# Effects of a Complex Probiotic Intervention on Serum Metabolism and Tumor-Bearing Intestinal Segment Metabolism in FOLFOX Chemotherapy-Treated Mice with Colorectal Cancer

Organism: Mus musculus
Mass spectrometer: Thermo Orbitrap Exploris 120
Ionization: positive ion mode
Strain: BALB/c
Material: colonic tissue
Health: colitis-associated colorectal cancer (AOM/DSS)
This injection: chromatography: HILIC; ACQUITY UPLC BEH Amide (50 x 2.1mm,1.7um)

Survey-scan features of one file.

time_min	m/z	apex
4.61	421.983	2.6e5
4.61	1045.532	2.0e5
4.63	524.957	9.0e5
4.63	366.053	4.6e5
4.63	455.156	3.7e5
4.63	352.064	3.6e5
4.64	185.071	2.7e6
4.64	222.029	1.8e6
4.64	342.017	1.2e6
4.64	125.000	9.1e5
4.64	618.354	7.1e5
4.64	539.290	6.0e5
4.64	98.985	4.6e5
4.64	394.087	4.2e5
4.64	499.974	3.2e5
4.64	992.801	3.1e5
4.64	198.088	2.5e5
4.64	204.147	2.3e5
4.64	796.225	2.3e5
4.64	882.605	2.2e5
4.64	540.781	2.1e5
4.65	286.087	2.0e6
4.65	720.364	9.9e5
4.65	487.099	6.8e5
4.65	304.032	6.5e5
4.65	86.096	5.8e5
4.65	389.120	5.0e5
4.65	341.989	4.2e5
4.65	304.098	3.4e5
4.65	585.073	2.6e5
4.65	813.415	2.3e5
4.65	556.820	2.1e5
4.65	243.151	2.0e5
4.66	340.028	1.2e6
4.66	883.682	4.8e5
4.66	363.999	4.2e5
4.66	560.285	3.4e5
4.66	655.650	3.3e5
4.66	521.968	2.9e5
4.66	882.489	2.3e5
4.66	456.260	2.3e5
4.67	380.701	1.7e6
4.67	582.806	7.5e5
4.67	656.080	3.6e5
4.67	590.312	3.5e5
4.67	523.314	3.5e5
4.67	696.156	3.3e5
4.67	334.053	2.3e5
4.68	345.078	9.1e5
4.68	184.100	5.1e5
4.68	443.965	3.4e5
4.68	262.032	2.8e5
4.68	573.944	2.6e5
4.69	326.014	6.7e5
4.69	511.299	2.2e5
4.70	357.934	2.1e5
4.71	425.207	7.7e5
4.71	372.556	4.4e5
4.71	387.709	3.8e5
4.71	442.747	2.5e5
4.71	414.884	2.3e5
4.72	478.769	8.3e5
4.72	323.698	4.6e5
4.74	316.690	3.9e5
4.74	451.908	3.3e5
4.74	384.539	2.9e5
4.74	550.333	2.2e5
4.75	484.277	2.5e6
4.75	259.146	2.6e5
4.75	380.858	2.4e5
4.75	874.437	2.0e5
4.76	451.240	9.6e5
4.76	627.201	5.1e5
4.76	908.110	3.8e5
4.77	300.683	5.5e5
4.77	280.661	4.1e5
4.77	673.299	3.2e5
4.77	664.787	2.2e5
4.77	590.825	2.2e5
4.78	480.777	1.4e6
4.78	346.009	2.0e5
4.79	175.126	7.7e5
4.79	130.050	5.8e5
4.79	128.070	4.6e5
4.79	662.694	2.9e5
4.79	358.185	2.2e5
4.79	663.362	2.1e5
4.80	328.695	2.6e6
4.80	132.077	1.2e6
4.80	106.086	3.2e5
4.80	316.167	3.1e5
4.80	295.078	2.7e5
4.80	175.134	2.0e5
4.81	116.070	1.8e6
4.81	197.101	6.1e5
4.83	151.061	3.8e5
4.83	175.131	3.2e5
4.83	546.806	3.2e5
4.84	133.097	8.1e5
4.85	169.094	2.9e5
4.85	112.087	2.6e5
4.85	305.186	2.3e5
4.86	158.092	2.8e6
4.86	189.134	1.6e6
4.86	301.152	1.5e6
4.86	176.116	1.5e6
4.86	170.092	5.0e5
4.86	561.285	4.4e5
4.86	157.108	2.5e5
4.86	309.165	2.3e5
4.86	387.031	2.1e5
4.87	364.203	7.8e5
4.87	84.081	5.3e5
4.87	704.841	4.2e5
4.88	130.086	1.4e6
4.88	325.160	8.3e5
4.89	110.071	4.9e5
4.89	175.106	3.1e5
4.89	115.086	2.2e5
4.90	185.115	3.4e5
4.90	550.963	2.2e5
4.93	157.080	6.0e5
4.93	514.292	5.3e5
4.93	666.838	4.7e5
4.93	434.741	3.6e5
4.93	343.197	2.0e5
4.94	491.763	5.7e5
4.95	427.733	3.0e5
4.96	385.716	2.2e5
4.97	161.128	2.0e6
4.97	260.148	4.7e5
4.97	484.755	4.0e5
4.97	365.714	3.0e5
4.97	230.635	2.9e5
4.97	144.102	2.3e5
4.98	273.653	7.4e5
4.98	233.642	2.4e5
5.01	916.388	2.1e5
5.02	298.187	2.9e5
5.02	422.748	2.1e5
5.03	175.143	9.6e5
5.03	152.070	4.9e5
5.04	226.180	3.2e5
5.04	139.050	2.1e5
5.04	179.128	2.1e5
5.05	175.111	3.2e5
5.05	323.205	3.0e5
5.07	74.060	4.7e5
5.07	243.158	3.5e5
5.09	208.156	2.8e5
5.09	316.198	2.3e5
5.10	188.176	2.4e6
5.10	278.881	3.1e5
5.11	369.249	2.3e6
5.11	185.128	2.0e5
5.13	251.166	2.4e5
5.14	104.070	5.4e5
5.14	126.055	2.8e5
5.14	146.081	2.0e5
5.16	151.625	9.8e5
5.16	276.196	4.6e5
5.16	228.196	4.6e5
5.16	288.253	2.8e5
5.17	262.907	3.6e5
5.18	300.892	2.8e5
5.19	189.179	2.4e5
5.19	316.866	2.1e5
5.20	616.177	1.3e6
5.20	123.055	2.4e5
5.21	122.081	1.0e6
5.21	219.174	2.1e5
5.23	97.076	1.4e6
5.24	144.982	1.2e6
5.24	142.948	7.4e5
5.24	158.922	4.5e5
5.24	220.925	4.1e5
5.25	236.899	2.4e5
5.26	120.081	4.5e5
5.26	164.930	3.5e5
5.26	180.904	3.3e5
5.26	137.107	2.9e5
5.26	165.138	2.5e5
5.28	158.165	2.5e6
5.28	89.107	5.1e5
5.28	177.138	2.4e5
5.29	72.081	8.4e5
5.31	146.165	4.1e5
5.43	130.159	1.0e6
5.47	260.212	2.0e5
5.64	74.096	1.8e6
5.69	74.097	2.1e6
5.70	83.060	1.8e6
5.73	74.096	2.5e6
